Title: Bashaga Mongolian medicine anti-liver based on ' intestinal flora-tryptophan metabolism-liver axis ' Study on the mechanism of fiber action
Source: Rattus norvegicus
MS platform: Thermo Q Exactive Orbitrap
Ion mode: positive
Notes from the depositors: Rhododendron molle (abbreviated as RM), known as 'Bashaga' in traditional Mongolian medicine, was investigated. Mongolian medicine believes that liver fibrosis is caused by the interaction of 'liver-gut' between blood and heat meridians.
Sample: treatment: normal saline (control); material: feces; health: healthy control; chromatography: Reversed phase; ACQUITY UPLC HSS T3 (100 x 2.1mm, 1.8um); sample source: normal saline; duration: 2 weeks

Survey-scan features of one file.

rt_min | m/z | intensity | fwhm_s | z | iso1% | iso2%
5.02 | 471.3474 | 3.5e5 | 15 | 1 | 32 | -
5.02 | 433.3319 | 3.1e5 | 11 | - | - | -
5.02 | 453.3365 | 2.4e5 | 46 | 1 | 30 | -
5.02 | 112.5201 | 2.3e5 | 13 | - | - | -
5.02 | 154.0052 | 2.0e5 | 24 | - | - | -
5.02 | 213.9831 | 1.9e5 | 111 | - | - | -
5.02 | 127.0393 | 8.9e4 | 50 | - | - | -
5.02 | 180.0448 | 8.5e4 | 11 | - | - | -
5.05 | 131.1627 | 1.7e6 | 46 | - | - | -
5.05 | 277.2165 | 1.4e6 | 11 | 1 | 18 | -
5.05 | 280.2637 | 1.1e6 | 9 | 1 | 17 | -
5.05 | 298.2744 | 1.0e6 | 13 | 1 | 19 | -
5.05 | 688.3749 | 5.1e5 | 11 | 1 | 47 | -
5.05 | 184.0033 | 5.1e5 | 20 | - | - | -
5.05 | 693.3307 | 4.2e5 | 11 | 1 | 36 | -
5.05 | 200.2277 | 3.7e5 | 26 | - | - | -
5.05 | 417.2102 | 3.1e5 | 7 | - | - | -
5.05 | 531.3663 | 2.9e5 | 28 | - | - | -
5.05 | 489.3583 | 2.3e5 | 11 | - | - | -
5.05 | 403.2844 | 2.2e5 | 9 | - | - | -
5.05 | 409.2568 | 2.2e5 | 37 | - | - | -
5.05 | 341.1708 | 1.8e5 | 9 | - | - | -
5.05 | 547.3608 | 1.7e5 | 28 | - | - | -
5.05 | 417.2464 | 1.6e5 | 9 | - | - | -
5.05 | 385.2738 | 1.6e5 | 13 | - | - | -
5.05 | 605.2420 | 1.4e5 | 9 | - | - | -
5.05 | 130.1644 | 1.2e5 | 33 | - | - | -
5.05 | 422.2754 | 1.0e5 | 57 | - | - | -
5.05 | 102.1283 | 1.0e5 | 35 | - | - | -
5.05 | 410.3269 | 1.0e5 | 17 | - | - | -
5.05 | 384.2381 | 9.7e4 | 33 | - | - | -
5.05 | 101.5093 | 9.0e4 | 39 | - | - | -
5.05 | 158.0968 | 8.5e4 | 13 | - | - | -
5.09 | 412.2335 | 6.8e5 | 15 | 1 | 29 | -
5.09 | 277.1801 | 4.1e5 | 15 | - | - | -
5.09 | 272.2586 | 3.7e5 | 9 | - | - | -
5.09 | 195.1020 | 2.6e5 | 13 | - | - | -
5.13 | 324.2020 | 1.2e6 | 11 | 1 | 20 | 7
5.13 | 407.2795 | 7.1e5 | 11 | - | - | -
5.13 | 329.1574 | 5.3e5 | 11 | - | - | -
5.13 | 404.3275 | 4.4e5 | 11 | - | - | -
5.13 | 307.1755 | 2.1e5 | 9 | - | - | -
5.13 | 225.0297 | 2.0e5 | 148 | - | - | -
5.13 | 198.0175 | 1.5e5 | 63 | - | - | -
5.13 | 296.1447 | 1.2e5 | 20 | - | - | -
5.16 | 223.1331 | 7.5e5 | 9 | - | - | -
5.16 | 455.3523 | 3.5e5 | 31 | - | - | -
5.16 | 473.3627 | 2.8e5 | 15 | - | - | -
5.16 | 427.3212 | 2.4e5 | 20 | - | - | -
5.16 | 499.3035 | 2.2e5 | 22 | - | - | -
5.16 | 451.3181 | 2.2e5 | 13 | - | - | -
5.16 | 243.0025 | 9.8e4 | 41 | - | - | -
5.20 | 514.3228 | 1.6e6 | 7 | 1 | 25 | -
5.20 | 423.3624 | 7.8e5 | 9 | 1 | 38 | -
5.20 | 519.2780 | 6.3e5 | 7 | - | - | -
5.20 | 437.3023 | 3.9e5 | 7 | - | - | -
5.20 | 123.0797 | 3.8e5 | 20 | - | - | -
5.20 | 415.3211 | 2.9e5 | 22 | - | - | -
5.20 | 485.3260 | 2.3e5 | 28 | - | - | -
5.20 | 533.3823 | 1.6e5 | 26 | - | - | -
5.20 | 351.2532 | 1.4e5 | 20 | - | - | -
5.20 | 570.3123 | 1.3e5 | 11 | - | - | -
5.20 | 503.3363 | 1.3e5 | 50 | - | - | -
5.20 | 543.3298 | 1.2e5 | 24 | - | - | -
5.20 | 547.3249 | 1.1e5 | 24 | - | - | -
5.20 | 225.1486 | 1.1e5 | 31 | - | - | -
5.24 | 112.5201 | 4.4e5 | 15 | - | - | -
5.24 | 109.5158 | 1.0e5 | 17 | - | - | -
5.24 | 134.0603 | 9.4e4 | 44 | - | - | -
5.27 | 163.1483 | 4.1e5 | 11 | - | - | -
5.27 | 301.2160 | 3.0e5 | 11 | - | - | -
5.27 | 249.1850 | 2.8e5 | 17 | - | - | -
5.31 | 167.0130 | 1.7e6 | 13 | 1 | 8 | -
5.31 | 135.1171 | 1.3e6 | 9 | - | - | -
5.31 | 175.1484 | 1.3e6 | 9 | - | - | -
5.31 | 243.2109 | 1.3e6 | 9 | - | - | -
5.31 | 321.2579 | 1.2e6 | 9 | 1 | 26 | -
5.31 | 288.2899 | 1.2e6 | 15 | 1 | 21 | -
5.31 | 488.2458 | 1.2e6 | 9 | 1 | 22 | 43
5.31 | 263.2370 | 1.1e6 | 9 | - | - | -
5.31 | 247.1694 | 1.1e6 | 9 | - | - | -
5.31 | 189.1639 | 1.0e6 | 9 | - | - | -
5.31 | 426.2334 | 9.4e5 | 9 | - | - | -
5.31 | 412.2461 | 9.2e5 | 15 | - | - | -
5.31 | 118.0655 | 9.0e5 | 13 | - | - | -
5.31 | 215.1796 | 8.8e5 | 9 | - | - | -
5.31 | 207.1382 | 8.8e5 | 11 | - | - | -
5.31 | 149.1327 | 8.7e5 | 9 | - | - | -
5.31 | 203.1796 | 8.2e5 | 9 | - | - | -
5.31 | 487.2383 | 8.2e5 | 9 | - | - | -
5.31 | 344.3163 | 8.2e5 | 6 | - | - | -
5.31 | 299.2583 | 8.1e5 | 6 | - | - | -
5.31 | 147.1170 | 7.3e5 | 9 | - | - | -
5.31 | 133.1014 | 7.3e5 | 9 | - | - | -
5.31 | 289.2163 | 6.9e5 | 9 | - | - | -
5.31 | 195.1382 | 6.5e5 | 9 | - | - | -
5.31 | 229.1952 | 6.5e5 | 9 | - | - | -
5.31 | 475.3404 | 6.3e5 | 11 | - | - | -
5.31 | 181.1225 | 6.3e5 | 9 | - | - | -
5.31 | 261.1851 | 5.8e5 | 9 | - | - | -
